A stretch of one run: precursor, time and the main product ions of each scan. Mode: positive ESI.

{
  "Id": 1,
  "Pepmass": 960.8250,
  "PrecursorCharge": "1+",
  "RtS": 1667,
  "peakList": [[925.9089, 252], [943.2933, 174], [943.9187, 1000]]
}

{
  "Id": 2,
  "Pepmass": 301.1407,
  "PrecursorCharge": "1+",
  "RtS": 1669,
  "peakList": [[87.0458, 195], [106.1041, 961], [171.0667, 1000], [189.1306, 141], [240.2249, 336], [241.1140, 318], [245.1375, 903], [260.0779, 186], [273.2754, 478], [282.7612, 193]]
}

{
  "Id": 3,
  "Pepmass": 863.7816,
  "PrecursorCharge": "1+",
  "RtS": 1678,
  "peakList": [[563.5655, 513], [564.5856, 1000], [565.4823, 51], [575.6024, 204], [576.5761, 476], [577.6133, 132], [578.6537, 51], [581.7189, 71], [591.6472, 224], [592.6323, 486], [603.5318, 133], [604.7234, 295], [609.6841, 39], [845.8279, 44], [846.9261, 314]]
}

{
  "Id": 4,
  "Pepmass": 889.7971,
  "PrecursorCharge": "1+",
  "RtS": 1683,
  "peakList": [[575.6408, 79], [576.6287, 135], [589.5915, 527], [590.6150, 1000], [591.5791, 103], [592.6503, 92], [601.6038, 65], [602.6118, 124], [603.6254, 203], [604.6498, 381], [617.7316, 55], [618.6531, 123], [829.8943, 36], [854.9021, 30], [872.8824, 356]]
}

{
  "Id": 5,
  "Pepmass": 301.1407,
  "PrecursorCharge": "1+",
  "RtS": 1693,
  "peakList": [[87.9296, 127], [97.0952, 212], [171.0646, 254], [189.1289, 242], [209.2339, 195], [219.2585, 867], [240.2978, 580], [245.1484, 749], [256.3169, 324], [258.3204, 193], [260.2464, 199], [271.3202, 343], [283.2463, 1000], [284.2037, 265], [285.0801, 142]]
}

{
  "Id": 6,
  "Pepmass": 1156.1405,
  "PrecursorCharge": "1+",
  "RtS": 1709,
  "peakList": [[268.3001, 104], [338.3057, 280], [605.5988, 1000], [606.6026, 120]]
}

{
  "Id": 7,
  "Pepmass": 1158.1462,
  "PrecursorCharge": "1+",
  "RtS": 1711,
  "peakList": [[268.3006, 118], [269.3038, 67], [338.3061, 308], [339.3096, 213], [340.3128, 42], [605.5996, 523], [606.6025, 1000], [607.6052, 489]]
}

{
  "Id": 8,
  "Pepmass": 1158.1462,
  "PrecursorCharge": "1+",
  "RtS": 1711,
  "peakList": [[338.3670, 53], [339.3562, 32], [605.7807, 689], [606.6668, 1000], [607.5961, 302], [1139.2635, 51], [1140.2700, 42]]
}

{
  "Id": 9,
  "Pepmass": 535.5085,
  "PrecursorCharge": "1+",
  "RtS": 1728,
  "peakList": [[121.0730, 121], [123.0663, 139], [125.0676, 42], [127.1502, 124], [135.0900, 189], [137.1086, 154], [141.0577, 213], [149.1425, 164], [151.1322, 132], [163.1926, 109], [165.1473, 84], [167.1468, 38], [169.1549, 155], [177.1869, 100], [179.1645, 75], [183.2205, 84], [193.1620, 69], [205.1931, 75], [207.1842, 39], [211.1997, 55], [221.2656, 35], [223.2468, 40], [229.2250, 31], [233.2857, 64], [237.2895, 239], [255.2513, 55], [261.2893, 63], [263.2978, 327], [280.7787, 89], [289.3463, 551], [295.2731, 279], [307.3593, 1000], [448.4355, 51], [517.5229, 69]]
}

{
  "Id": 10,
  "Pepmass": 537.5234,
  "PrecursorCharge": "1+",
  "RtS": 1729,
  "peakList": [[95.0854, 483], [97.1010, 335], [99.1168, 95], [109.1013, 385], [111.1169, 120], [113.1330, 107], [123.1169, 303], [125.1325, 76], [137.1325, 94], [151.1463, 60], [155.1789, 64], [239.2373, 335], [252.2564, 38], [257.2474, 140], [297.2791, 238], [301.0008, 37], [369.4537, 35], [503.7767, 36], [537.5284, 1000]]
}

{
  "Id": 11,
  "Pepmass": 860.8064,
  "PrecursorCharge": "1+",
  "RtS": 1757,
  "peakList": [[240.2331, 193], [414.2460, 43], [457.1642, 41], [470.4702, 41], [537.7595, 148], [551.6412, 47], [565.4203, 52], [574.6139, 180], [575.7144, 332], [576.7215, 247], [577.6575, 950], [580.4095, 71], [581.7673, 40], [589.7925, 58], [602.5526, 56], [603.6631, 910], [604.6404, 247], [608.4440, 220], [623.4554, 59], [624.5428, 49], [648.3272, 46], [675.8095, 509], [742.7106, 61], [762.8499, 102], [773.5877, 356], [774.8226, 84], [789.4276, 49], [800.7465, 154], [802.8818, 867], [804.0325, 50], [814.7651, 54], [825.5720, 109], [830.8685, 138], [842.6603, 90], [843.7728, 186], [860.7975, 1000]]
}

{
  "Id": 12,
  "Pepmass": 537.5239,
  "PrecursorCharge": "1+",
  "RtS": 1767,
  "peakList": [[99.0927, 107], [113.0647, 126], [123.1457, 57], [127.0722, 135], [137.1155, 88], [141.0880, 228], [151.1609, 40], [155.0634, 284], [165.1715, 39], [169.1454, 203], [183.2301, 102], [193.1838, 44], [225.2828, 434], [239.1996, 152], [257.2560, 119], [263.2606, 336], [281.2493, 1000], [297.3230, 347], [519.3261, 32], [520.2110, 74]]
}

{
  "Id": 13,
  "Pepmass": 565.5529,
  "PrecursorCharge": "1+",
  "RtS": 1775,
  "peakList": [[113.1489, 152], [123.0881, 275], [125.0297, 74], [127.0690, 469], [137.0564, 155], [141.0995, 823], [149.1375, 73], [153.1743, 98], [155.1478, 569], [169.1421, 712], [179.2212, 80], [184.2097, 65], [191.2388, 76], [192.2179, 100], [197.2500, 306], [207.2661, 245], [211.2293, 112], [226.1913, 115], [227.1935, 63], [239.2225, 281], [249.1736, 62], [253.2668, 920], [257.2942, 65], [264.2939, 195], [266.3327, 72], [267.3364, 92], [280.0353, 123], [281.2832, 1000], [283.3404, 159], [297.3474, 661], [299.2304, 74], [310.1219, 64], [311.3368, 57], [325.4036, 230], [341.3357, 61], [548.5713, 283]]
}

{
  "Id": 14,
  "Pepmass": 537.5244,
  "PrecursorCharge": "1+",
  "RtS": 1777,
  "peakList": [[99.0780, 110], [123.0916, 89], [126.9983, 96], [141.0687, 218], [155.1644, 203], [179.2132, 30], [225.2198, 261], [239.3025, 132], [257.2778, 58], [263.2913, 313], [269.2906, 73], [281.2602, 1000], [297.2894, 270]]
}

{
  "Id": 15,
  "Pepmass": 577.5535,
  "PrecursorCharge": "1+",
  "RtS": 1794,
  "peakList": [[113.1316, 85], [123.1202, 97], [127.1645, 84], [135.1146, 190], [137.0938, 161], [141.1471, 122], [149.1671, 161], [151.1513, 193], [155.0918, 309], [163.1967, 153], [165.1247, 132], [169.1069, 209], [177.1388, 117], [183.1861, 131], [193.1746, 95], [219.2755, 83], [221.2631, 126], [225.2756, 104], [239.2373, 826], [247.2795, 230], [265.2173, 1000], [277.3446, 199], [281.2408, 255], [293.3543, 111], [295.2425, 448], [303.3586, 153], [307.3528, 277], [309.3282, 238], [313.3438, 434], [321.3357, 571], [323.3511, 223], [341.3813, 143], [503.5989, 170], [559.8609, 186], [560.5081, 135], [569.0633, 342]]
}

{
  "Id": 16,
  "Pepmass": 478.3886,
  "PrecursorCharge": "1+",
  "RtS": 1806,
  "peakList": [[282.0758, 30], [332.0103, 33], [360.2457, 42], [366.4333, 81], [390.3998, 94], [391.3128, 1000], [417.7481, 34], [418.3902, 173], [419.2951, 105], [420.4043, 51], [421.3949, 35], [436.8666, 56], [437.6589, 63], [447.4299, 255], [448.4297, 31], [459.8867, 43], [460.5442, 179], [462.4569, 41], [467.8015, 89]]
}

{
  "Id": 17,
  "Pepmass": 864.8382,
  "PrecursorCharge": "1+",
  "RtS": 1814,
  "peakList": [[296.1604, 90], [537.7415, 161], [538.5210, 34], [551.8913, 36], [563.6532, 198], [565.6814, 149], [577.7445, 158], [591.6718, 1000], [612.4580, 111], [647.9600, 35], [679.7335, 78], [680.7343, 32], [732.9451, 101], [749.9274, 32], [777.6403, 72], [778.5281, 94], [804.8076, 43], [807.4253, 32], [835.5143, 55], [846.3570, 84], [847.4365, 259], [848.0403, 171], [855.6124, 61]]
}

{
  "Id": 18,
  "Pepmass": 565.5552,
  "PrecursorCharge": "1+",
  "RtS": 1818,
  "peakList": [[113.1012, 388], [123.1471, 131], [125.0643, 79], [127.0986, 395], [137.1145, 116], [141.0671, 520], [151.1916, 114], [153.1073, 45], [155.1066, 612], [169.1863, 832], [221.2709, 66], [225.2380, 350], [239.2562, 363], [251.7426, 37], [253.3078, 927], [254.2317, 42], [257.3211, 167], [281.2895, 626], [282.2752, 60], [285.3475, 73], [291.3145, 954], [291.9330, 84], [297.3642, 1000], [308.6956, 416], [530.2057, 59], [548.1916, 148], [548.9020, 44]]
}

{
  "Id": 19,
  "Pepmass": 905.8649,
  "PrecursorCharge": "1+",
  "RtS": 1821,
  "peakList": [[248.2970, 162], [519.6027, 45], [563.5363, 172], [564.5789, 259], [592.2026, 113], [605.8582, 295], [606.5959, 318], [618.7771, 76], [619.7475, 115], [621.2487, 219], [638.9320, 279], [653.4182, 196], [654.7093, 234], [693.5930, 122], [743.7443, 52], [837.7768, 91], [846.0260, 1000], [848.0408, 422], [859.9667, 196], [861.5293, 218], [870.0185, 69], [872.2478, 44], [887.9028, 219]]
}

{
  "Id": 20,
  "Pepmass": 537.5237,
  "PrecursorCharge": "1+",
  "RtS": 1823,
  "peakList": [[96.9719, 34], [99.0671, 110], [113.1015, 106], [123.1363, 66], [137.1139, 51], [141.0751, 184], [151.1960, 47], [155.1725, 254], [165.2010, 39], [169.1983, 159], [179.2239, 35], [183.1551, 88], [225.1978, 319], [239.2028, 164], [257.3149, 66], [263.2684, 396], [281.2595, 1000], [282.3041, 48], [297.2813, 383], [309.3571, 53], [504.0788, 46], [519.5704, 62], [520.2758, 107], [537.5317, 562]]
}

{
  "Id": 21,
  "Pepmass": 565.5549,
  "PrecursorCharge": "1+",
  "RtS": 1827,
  "peakList": [[123.0768, 88], [127.1338, 206], [139.1243, 40], [140.9658, 302], [151.1402, 63], [155.1279, 238], [169.1468, 313], [183.1699, 380], [207.2249, 37], [221.1818, 73], [225.2363, 166], [253.2711, 357], [257.2776, 118], [263.2944, 56], [263.9695, 31], [267.3082, 109], [281.2427, 432], [291.3324, 591], [292.1074, 71], [297.3011, 441], [298.0044, 36], [309.3544, 1000], [325.3817, 126], [548.6515, 120]]
}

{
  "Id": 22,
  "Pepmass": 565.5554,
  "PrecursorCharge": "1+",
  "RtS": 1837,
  "peakList": [[113.1366, 166], [123.1456, 129], [127.1262, 178], [155.1551, 347], [183.1184, 237], [194.1406, 43], [197.2296, 394], [221.2060, 99], [225.2682, 155], [225.8862, 54], [239.2567, 242], [253.2746, 513], [279.9562, 43], [281.3297, 356], [285.2377, 44], [291.3592, 472], [298.2388, 39], [307.8597, 113], [309.3598, 1000], [310.3367, 34], [311.3309, 56], [331.0645, 41], [415.2195, 34], [438.2148, 68], [449.4783, 34], [478.5004, 41], [491.1206, 38], [491.7872, 58], [503.7059, 65], [505.4384, 120], [507.5283, 36], [530.1554, 183], [537.4661, 70], [547.6081, 109], [548.5831, 260], [557.0507, 165]]
}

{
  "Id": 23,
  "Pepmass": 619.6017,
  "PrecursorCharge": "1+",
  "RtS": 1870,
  "peakList": [[127.0034, 62], [135.0886, 85], [155.1384, 185], [163.2012, 105], [169.1594, 218], [177.1931, 154], [179.2064, 142], [183.2316, 322], [191.1377, 115], [197.1981, 239], [205.1964, 149], [207.1896, 66], [211.2556, 76], [253.2985, 272], [261.2719, 98], [263.3250, 201], [279.3478, 80], [293.3213, 203], [309.3299, 1000], [323.3932, 201], [349.3997, 160], [363.4217, 861], [379.4566, 150], [557.9355, 61], [591.8545, 132], [601.6393, 261], [619.6034, 435]]
}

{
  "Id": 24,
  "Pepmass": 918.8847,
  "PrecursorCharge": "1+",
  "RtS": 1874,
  "peakList": [[567.5273, 32], [652.7552, 33], [711.9134, 30], [831.7269, 1000], [858.8623, 89], [877.9288, 36]]
}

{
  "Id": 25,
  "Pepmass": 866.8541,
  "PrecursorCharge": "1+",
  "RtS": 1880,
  "peakList": [[207.9796, 869], [278.9577, 108], [371.1713, 100], [454.2917, 154], [537.5843, 181], [551.6219, 348], [565.5492, 450], [566.7301, 281], [579.7429, 646], [581.3480, 238], [585.6207, 141], [593.6856, 640], [613.1907, 93], [659.8031, 753], [680.2589, 95], [681.7040, 562], [682.7802, 180], [727.4429, 107], [747.2604, 98], [749.4224, 179], [751.3319, 113], [768.9332, 655], [779.6902, 1000], [780.8400, 689], [782.5146, 113], [785.1310, 90], [789.6573, 202], [806.5229, 261], [807.5352, 248], [808.7928, 319], [809.9994, 167], [819.5294, 238], [825.7512, 105], [848.7828, 283], [850.0332, 385], [859.7747, 200]]
}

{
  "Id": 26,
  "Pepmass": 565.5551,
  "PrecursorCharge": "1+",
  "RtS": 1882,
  "peakList": [[113.1512, 159], [123.1634, 80], [127.0276, 168], [139.0942, 68], [141.0723, 245], [151.1989, 36], [155.0808, 232], [165.1703, 65], [169.2020, 425], [183.1476, 233], [193.1530, 47], [197.2225, 159], [207.2400, 41], [211.2053, 121], [221.1915, 65], [235.2962, 35], [239.2418, 132], [253.2996, 469], [257.2338, 98], [267.2698, 50], [281.2881, 385], [285.3448, 49], [291.2911, 494], [299.2847, 35], [308.2037, 67], [309.2934, 1000], [313.3021, 58], [325.3546, 161], [327.1290, 51], [425.4758, 52], [530.1871, 70], [537.7404, 30], [547.3841, 91], [548.4355, 222]]
}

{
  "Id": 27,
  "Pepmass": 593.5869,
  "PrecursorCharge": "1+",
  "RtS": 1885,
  "peakList": [[113.0849, 103], [127.1210, 109], [137.1112, 64], [141.1712, 208], [155.1556, 237], [169.1374, 333], [183.1498, 241], [197.1553, 300], [211.1699, 87], [225.2464, 87], [239.2475, 44], [253.2587, 339], [267.3177, 147], [281.1638, 319], [281.8367, 42], [291.2985, 268], [297.3002, 137], [307.8318, 62], [309.2875, 1000], [310.2764, 45], [325.3619, 550], [327.8076, 53], [337.3865, 214], [341.2658, 59], [353.3955, 131], [459.0021, 33], [557.8938, 40], [575.6241, 81], [576.5315, 67], [585.2382, 143]]
}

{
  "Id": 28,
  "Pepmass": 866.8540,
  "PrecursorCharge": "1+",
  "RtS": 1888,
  "peakList": [[90.0721, 65], [120.9664, 105], [166.1812, 60], [185.1107, 64], [185.2158, 57], [207.9984, 1000], [296.9761, 52], [610.4368, 60], [657.6908, 90], [659.5981, 272], [748.8781, 56], [802.9495, 68], [829.4053, 59]]
}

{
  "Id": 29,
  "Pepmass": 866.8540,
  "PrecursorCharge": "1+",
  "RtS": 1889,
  "peakList": [[207.9904, 452], [371.1259, 57], [500.1248, 56], [551.5062, 96], [565.5909, 208], [579.5709, 373], [580.6837, 412], [593.6397, 161], [628.6838, 76], [644.8040, 61], [659.7017, 431], [660.6632, 113], [681.7886, 451], [682.8843, 85], [720.0869, 57], [748.7338, 128], [749.4020, 73], [750.7413, 83], [751.5059, 59], [752.2403, 97], [768.5699, 329], [779.7027, 1000], [785.6575, 55], [789.6945, 57], [806.7672, 129], [807.8528, 127], [808.7035, 328], [809.4624, 157], [819.7550, 139], [823.4198, 68], [824.6954, 117], [836.6431, 107], [837.6625, 58], [848.4827, 111], [849.5454, 182], [852.6899, 87]]
}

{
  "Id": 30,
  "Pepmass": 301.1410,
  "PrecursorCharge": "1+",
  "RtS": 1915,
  "peakList": [[284.2949, 1000]]
}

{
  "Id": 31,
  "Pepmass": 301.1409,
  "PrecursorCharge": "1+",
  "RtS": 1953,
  "peakList": [[284.2961, 1000]]
}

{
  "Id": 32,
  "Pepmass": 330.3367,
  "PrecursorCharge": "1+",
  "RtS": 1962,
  "peakList": [[102.0395, 43], [142.9091, 86], [144.0800, 108], [155.0319, 60], [186.1425, 156], [196.9528, 85], [217.0906, 40], [239.0706, 53], [251.7764, 46], [270.2531, 213], [286.2758, 71], [288.0918, 73], [311.2900, 50], [312.3383, 1000], [313.2560, 334]]
}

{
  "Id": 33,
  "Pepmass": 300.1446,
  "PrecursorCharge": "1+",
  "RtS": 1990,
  "peakList": [[116.1263, 242], [242.1994, 45], [245.2236, 92], [254.1118, 166], [262.2316, 82], [263.8763, 154], [265.2959, 162], [273.2426, 155], [282.2520, 1000]]
}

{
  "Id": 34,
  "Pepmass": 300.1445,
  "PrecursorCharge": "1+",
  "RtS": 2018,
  "peakList": [[186.1343, 384], [243.2559, 101], [245.2604, 249], [282.2742, 1000]]
}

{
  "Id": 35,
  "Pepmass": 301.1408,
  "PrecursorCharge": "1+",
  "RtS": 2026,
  "peakList": [[211.2329, 238], [240.8210, 524], [243.0626, 347], [245.0357, 1000], [255.2474, 99], [257.1544, 370], [270.0507, 142]]
}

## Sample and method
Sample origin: Homo sapiens
Mass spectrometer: LTQ Orbitrap Velos
Study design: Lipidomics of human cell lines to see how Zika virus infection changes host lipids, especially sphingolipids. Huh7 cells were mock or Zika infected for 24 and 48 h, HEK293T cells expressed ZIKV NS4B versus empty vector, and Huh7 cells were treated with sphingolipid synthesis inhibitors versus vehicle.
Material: cultured cells (lipid extract)
Genotype: empty vector control
Method: positive ion mode lipidomics, LC-MS/MS
Strain: HEK293T cell line
Data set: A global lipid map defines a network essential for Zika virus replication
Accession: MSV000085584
